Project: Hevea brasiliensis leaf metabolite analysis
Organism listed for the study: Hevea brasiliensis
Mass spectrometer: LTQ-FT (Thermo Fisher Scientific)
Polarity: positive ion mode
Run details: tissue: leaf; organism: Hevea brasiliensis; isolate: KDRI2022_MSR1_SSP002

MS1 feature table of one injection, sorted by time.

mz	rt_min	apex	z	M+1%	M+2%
316.564	30.31	4.5e4	-	-	-
305.584	30.31	4.3e4	2	45	-
303.050	30.31	3.6e4	-	-	-
630.125	30.34	4.6e4	2	77	-
633.133	30.39	1.1e5	-	-	-
695.114	30.42	4.1e4	-	-	-
309.998	30.47	4.8e4	-	-	-
409.110	30.50	3.8e4	1	21	-
538.228	30.65	1.6e5	1	20	5
543.184	30.65	1.5e5	1	19	8
503.191	30.65	1.3e5	1	25	-
540.244	30.65	4.4e4	1	29	-
545.200	30.67	4.4e4	-	-	-
538.222	30.67	3.5e4	-	-	-
309.998	30.70	3.7e4	-	-	-
235.181	30.83	8.7e4	-	-	-
380.032	30.90	5.8e4	1	16	-
377.042	30.90	3.9e4	-	-	-
309.998	31.00	4.5e4	-	-	-
377.042	31.00	3.9e4	-	-	-
573.195	31.05	1.9e5	1	26	4
568.239	31.05	1.5e5	1	28	5
533.202	31.05	9.5e4	1	27	5
235.181	31.07	1.1e5	1	15	-
380.032	31.07	6.2e4	1	18	11
235.177	31.07	5.6e4	-	-	-
380.032	31.31	5.1e4	-	-	-
235.181	31.58	1.1e5	1	15	-
308.001	31.58	5.1e4	1	11	-
380.032	31.60	5.6e4	-	-	-
235.181	31.62	8.2e4	-	-	-
465.103	31.82	5.8e5	1	28	3
487.085	31.82	4.4e5	1	17	1
951.182	31.82	1.1e5	1	47	14
465.088	31.82	9.4e4	1	23	-
484.076	31.82	7.7e4	2	37	-
595.166	31.82	6.0e4	1	38	-
380.032	31.82	5.3e4	-	-	-
293.055	31.82	4.9e4	2	23	-
377.042	31.82	4.0e4	-	-	-
308.001	32.14	6.0e4	1	10	-
377.042	32.14	3.8e4	-	-	-
309.998	32.21	5.3e4	1	11	-
377.042	32.21	4.0e4	-	-	-
235.181	32.23	1.3e5	-	-	-
235.177	32.23	6.2e4	-	-	-
380.032	32.23	5.9e4	-	-	-
573.195	32.43	4.7e4	1	33	-
568.239	32.43	3.9e4	1	27	-
595.166	32.46	7.6e5	1	37	5
617.138	32.46	6.2e4	1	23	-
337.573	32.46	5.4e4	2	39	-
399.142	32.46	4.0e4	1	18	-
596.160	32.46	3.7e4	-	-	-
595.142	32.48	1.2e5	1	35	4
614.140	32.48	6.8e4	2	65	-
595.178	32.48	5.9e4	1	25	59
1211.307	32.48	5.3e4	1	55	23
617.148	32.51	4.4e5	1	23	5
617.123	32.51	7.3e4	1	24	5
337.574	32.51	4.5e4	2	47	-
377.042	32.54	3.6e4	-	-	-
545.200	32.70	7.0e4	1	29	-
235.181	32.72	1.0e5	-	-	-
540.244	32.72	6.5e4	1	36	-
538.229	32.80	2.1e5	1	17	-
543.184	32.80	1.6e5	1	21	3
235.181	32.80	1.2e5	-	-	-
575.210	32.80	3.6e4	-	-	-
308.001	32.83	4.9e4	-	-	-
380.032	32.86	6.3e4	-	-	-
625.177	32.88	8.2e4	1	25	7
377.042	32.88	4.0e4	-	-	-
235.181	32.90	1.2e5	1	16	-
309.998	32.90	5.4e4	1	9	31
399.142	32.93	4.9e4	1	18	-
609.281	33.07	3.8e5	-	-	-
378.035	33.07	1.9e5	-	-	-
609.256	33.07	6.3e4	-	-	-
380.032	33.07	6.1e4	1	20	-
308.001	33.07	5.8e4	-	-	-
609.272	33.07	4.9e4	-	-	-
235.181	33.16	1.0e5	-	-	-
603.206	33.20	3.6e5	1	30	5
598.250	33.20	3.5e5	1	22	4
419.170	33.20	1.0e5	1	23	-
603.181	33.20	6.9e4	1	25	-
598.226	33.20	5.2e4	1	26	-
351.115	33.20	4.8e4	2	31	-
598.241	33.20	4.7e4	-	-	-
603.196	33.20	4.5e4	-	-	-
401.160	33.20	3.8e4	-	-	-
665.176	33.20	3.7e4	1	27	-
667.298	33.30	8.0e4	1	37	8
235.181	33.37	1.2e5	-	-	-
380.032	33.37	6.4e4	-	-	-
538.229	33.47	4.5e4	-	-	-
543.184	33.47	3.7e4	1	19	8
235.181	33.56	1.0e5	-	-	-
729.276	33.56	4.2e4	1	37	-
